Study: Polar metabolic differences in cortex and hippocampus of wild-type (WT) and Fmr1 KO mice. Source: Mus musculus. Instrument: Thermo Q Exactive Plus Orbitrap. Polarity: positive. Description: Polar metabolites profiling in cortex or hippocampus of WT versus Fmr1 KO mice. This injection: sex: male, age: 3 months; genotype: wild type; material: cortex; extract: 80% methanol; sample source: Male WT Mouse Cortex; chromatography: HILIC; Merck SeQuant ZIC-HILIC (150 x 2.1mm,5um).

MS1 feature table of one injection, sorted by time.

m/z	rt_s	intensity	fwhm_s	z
369.149	274	9.2e4	30	-
241.179	274	7.5e4	33	-
316.150	274	4.6e4	9	-
114.092	275	5.5e5	60	-
114.062	275	2.0e5	9	-
217.118	275	1.6e5	24	-
784.398	275	1.1e5	43	-
296.127	275	1.1e5	30	-
233.059	275	8.0e4	37	-
83.086	275	7.8e4	43	-
286.237	275	5.8e4	16	-
143.154	275	5.3e4	30	-
530.529	277	2.2e5	7	-
146.081	277	1.0e5	45	-
311.127	277	8.9e4	17	-
156.102	277	7.6e4	56	-
383.217	277	7.1e4	26	-
164.037	277	5.6e4	17	-
82.066	277	3.9e4	7	-
90.055	278	5.2e5	23	-
220.107	278	3.3e5	35	-
115.087	278	2.6e5	14	-
215.139	278	1.9e5	43	-
181.064	278	1.3e5	36	-
785.067	278	9.3e4	19	-
235.075	278	8.8e4	23	-
176.092	278	6.3e4	35	-
182.056	278	3.9e4	9	-
92.037	280	4.7e5	196	-
138.055	280	4.1e5	12	-
258.074	280	2.6e5	19	-
333.176	280	9.6e4	17	-
286.958	280	8.9e4	55	-
178.035	280	8.2e4	59	-
118.091	280	5.8e4	14	-
191.164	280	5.2e4	22	-
101.116	280	5.2e4	10	-
298.096	280	4.9e4	10	-
119.086	281	5.7e5	40	-
227.125	281	4.8e5	16	-
